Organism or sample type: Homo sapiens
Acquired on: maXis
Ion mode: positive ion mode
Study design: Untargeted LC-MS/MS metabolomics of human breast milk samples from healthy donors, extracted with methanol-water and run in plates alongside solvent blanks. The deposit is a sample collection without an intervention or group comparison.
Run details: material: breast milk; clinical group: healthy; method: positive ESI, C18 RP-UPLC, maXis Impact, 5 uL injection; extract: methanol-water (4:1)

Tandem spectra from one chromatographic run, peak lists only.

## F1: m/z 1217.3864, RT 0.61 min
876.2897[8%];705.2089[5%];704.7037[5%];704.2117[10%];534.1577[15%];533.6583[25%];533.1531[77%];435.1221[3%];365.1038[12%];363.0968[5%];362.0961[100%];360.1461[4%];343.1317[6%];325.1127[7%]

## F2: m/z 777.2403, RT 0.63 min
436.1274[11%];435.1255[100%];435.0149[8%];433.0165[16%];426.1259[5%];397.0419[15%];363.0987[4%];362.0963[75%];353.0915[16%];295.0029[5%];276.9993[6%];272.0712[5%];264.0650[10%];163.0599[9%]

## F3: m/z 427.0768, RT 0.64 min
280.0443[15%];279.0395[100%];261.0263[72%];237.0291[49%];219.0189[31%];213.0112[17%];203.0214[13%];201.0057[24%];185.0134[18%];177.0045[11%];161.0090[12%];158.9960[16%];152.9837[11%];124.9907[12%]

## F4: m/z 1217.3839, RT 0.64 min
876.3013[8%];704.7217[10%];704.2146[16%];534.1516[19%];533.6545[35%];533.1537[96%];435.1210[4%];365.1046[17%];363.1014[17%];362.0958[100%];360.1466[8%];343.1215[7%];325.1126[6%];163.0622[5%]

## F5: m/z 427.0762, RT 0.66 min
297.0462[10%];281.0675[11%];279.0386[100%];261.0251[57%];237.0263[14%];219.0163[19%];213.0094[15%];207.0156[14%];201.0080[21%];189.0043[28%];170.9953[24%];161.0189[10%];158.9933[18%];134.9978[9%]

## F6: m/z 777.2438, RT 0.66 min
436.1404[11%];435.1248[100%];435.0211[9%];433.0193[21%];397.0404[25%];379.0344[9%];364.0951[12%];362.0960[59%];344.0881[5%];337.0267[15%];281.0676[7%];277.0037[15%];272.0678[5%];264.0673[7%]

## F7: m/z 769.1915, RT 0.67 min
622.0250[6%];605.1432[8%];603.1399[18%];543.1172[5%];485.1442[6%];484.0996[8%];483.1037[100%];442.0844[5%];427.0764[24%];365.1072[6%];350.0757[5%];321.0498[38%];279.0393[30%];261.0242[6%]

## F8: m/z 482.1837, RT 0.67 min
365.1050[12%];337.1988[7%];329.1584[9%];329.0746[6%];313.0422[6%];261.0179[11%];226.0276[6%];223.9714[6%];205.0241[6%];193.9845[6%];187.0189[6%];177.0083[7%];157.0102[11%];140.0681[100%]

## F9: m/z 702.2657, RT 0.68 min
365.1060[16%];363.0993[7%];362.0972[100%];353.0919[14%];344.0829[3%];343.1240[3%];325.1125[10%];281.0700[10%];272.0643[9%];263.0614[4%];200.0395[3%];191.0378[2%];163.0607[22%];145.0493[7%]

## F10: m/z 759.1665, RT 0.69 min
603.1426[41%];484.1041[11%];483.1013[100%];437.0613[14%];435.0576[57%];419.0374[11%];417.0468[22%];393.0633[11%];322.0529[10%];321.0496[85%];297.0486[11%];279.0405[55%];261.0272[26%];204.0888[10%]

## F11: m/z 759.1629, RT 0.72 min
603.1481[49%];484.1094[17%];483.1003[100%];437.0556[10%];435.0584[31%];419.0466[22%];417.0463[56%];393.0692[14%];365.1118[11%];322.0522[11%];321.0467[64%];280.0490[13%];279.0353[38%];261.0292[42%]

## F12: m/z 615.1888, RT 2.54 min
519.8417[3%];473.9825[3%];443.0797[4%];440.5410[5%];417.1089[4%];392.8145[4%];389.0281[3%];367.0192[4%];339.1767[3%];338.1059[30%];337.1044[100%];301.0756[14%];281.0818[5%];222.9863[6%]

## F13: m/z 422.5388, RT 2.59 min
371.0664[31%];302.0688[44%];279.0873[15%];254.0972[16%];238.1112[16%];204.0436[100%];186.0302[18%];156.0102[49%];153.0409[15%];124.0870[39%];124.0433[10%];108.0460[12%];93.0565[16%];92.0509[17%]

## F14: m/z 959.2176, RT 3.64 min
858.9092[11%];851.6946[5%];830.1342[4%];709.6668[5%];429.2520[4%];386.2452[6%];385.2550[10%];287.1775[14%];286.1754[100%];213.1459[7%];211.1442[26%];183.1499[19%];171.1113[7%];143.1270[5%]

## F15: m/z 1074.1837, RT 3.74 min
979.4571[10%];875.0539[7%];846.0483[6%];845.3854[7%];662.4692[5%];640.2136[6%];441.2076[6%];385.2392[6%];328.1107[7%];288.1829[8%];287.1845[11%];286.1740[100%];211.1588[7%];183.1466[18%]

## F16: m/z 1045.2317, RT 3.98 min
933.5332[43%];785.4427[63%];784.9457[63%];645.3323[39%];598.3143[47%];572.3228[47%];485.2344[67%];426.2327[36%];415.2499[42%];372.1514[73%];280.1633[56%];243.1074[100%];230.1123[42%];169.1341[92%]

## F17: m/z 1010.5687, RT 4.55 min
862.4899[64%];729.4108[52%];572.8213[49%];572.3260[72%];509.3080[53%];426.2396[46%];396.2202[65%];325.1888[100%];298.1740[37%];280.1665[49%];205.1172[56%];197.1269[47%];169.1320[55%];136.0739[40%]

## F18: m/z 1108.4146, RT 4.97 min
780.4189[34%];697.3650[15%];640.3851[10%];555.3103[15%];470.2490[12%];437.2533[10%];436.2582[30%];408.2567[9%];346.1827[16%];345.1787[100%];327.1651[13%];323.1701[12%];226.1196[78%];183.1504[12%]

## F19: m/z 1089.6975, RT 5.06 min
1059.6174[26%];511.2887[20%];473.2453[22%];453.2423[24%];436.2524[36%];367.2340[21%];282.1812[20%];245.1267[21%];226.1174[100%];211.1432[32%];198.1242[33%];183.1489[37%];136.0752[20%];115.0881[26%]

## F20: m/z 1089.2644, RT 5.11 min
578.3009[18%];480.3217[17%];473.2342[18%];453.2484[21%];410.2401[20%];367.2342[24%];323.1729[35%];282.1793[29%];268.1660[29%];226.1194[100%];211.1445[20%];183.1479[60%];169.1334[26%];110.0708[18%]

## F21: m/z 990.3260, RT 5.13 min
640.8827[20%];640.3759[27%];624.3701[29%];598.3071[18%];511.2874[22%];507.2213[18%];453.2451[23%];436.2535[25%];354.1791[28%];323.1709[32%];226.1174[100%];211.1439[47%];198.1221[33%];183.1491[51%]

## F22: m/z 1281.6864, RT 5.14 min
1280.1763[22%];1280.0697[54%];1279.8333[26%];511.2947[30%];470.2440[24%];453.2451[31%];436.2524[47%];367.2327[31%];340.1699[24%];327.1641[55%];226.1192[100%];211.1423[28%];201.1196[28%];129.1034[25%]

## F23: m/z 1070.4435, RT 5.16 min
697.3692[24%];640.3810[31%];624.3706[31%];598.3096[27%];533.3102[24%];511.2829[25%];453.2425[26%];436.2548[41%];354.1764[33%];327.1669[24%];323.1726[46%];226.1185[100%];211.1439[41%];183.1485[41%]

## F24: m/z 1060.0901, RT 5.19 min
697.3784[25%];453.2414[26%];436.2551[32%];354.1797[28%];327.1668[25%];323.1733[28%];245.1339[21%];227.1132[21%];226.1195[100%];217.1351[24%];211.1455[53%];198.1260[25%];197.1296[20%];183.1484[43%]

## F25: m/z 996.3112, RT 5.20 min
624.3700[26%];507.2262[19%];436.2527[27%];408.2613[15%];381.2141[16%];354.1772[23%];323.1723[37%];286.1395[29%];268.1310[26%];245.1313[15%];226.1183[100%];211.1441[52%];198.1243[19%];183.1485[49%]

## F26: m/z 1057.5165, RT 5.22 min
624.3720[34%];436.2553[36%];354.1754[22%];339.2020[30%];327.1675[41%];323.1721[42%];226.1180[100%];211.1436[71%];203.1212[54%];198.1235[44%];197.1296[23%];183.1481[63%];115.0848[23%];101.0721[27%]

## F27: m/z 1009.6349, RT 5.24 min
711.3966[14%];697.3792[14%];578.3011[16%];470.2410[18%];453.2513[19%];436.2586[20%];410.2379[15%];252.1085[16%];226.1185[100%];211.1439[17%];198.1284[22%];183.1475[49%];169.1383[21%];115.0841[27%]

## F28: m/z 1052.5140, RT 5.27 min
511.2872[31%];436.2521[33%];354.1772[34%];339.2031[18%];323.1703[28%];309.1553[26%];227.1184[32%];226.1167[100%];211.1460[22%];203.1205[60%];197.1265[20%];183.1440[24%];155.1184[24%];110.0717[25%]

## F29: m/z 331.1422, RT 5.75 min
283.1453[6%];277.0111[7%];265.1323[6%];261.9225[6%];241.9130[7%];238.9657[7%];197.0277[6%];176.0341[6%];174.9969[6%];171.0473[6%];149.1485[6%];149.0596[100%];105.0296[10%];95.0816[6%]

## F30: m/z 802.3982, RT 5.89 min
802.4012[8%];766.3899[7%];695.9716[9%];629.2393[7%];610.5587[9%];505.9178[7%];469.2245[7%];338.2796[26%];337.2733[100%];304.9375[7%];250.0466[7%];220.0359[41%];162.9120[14%];134.0568[8%]
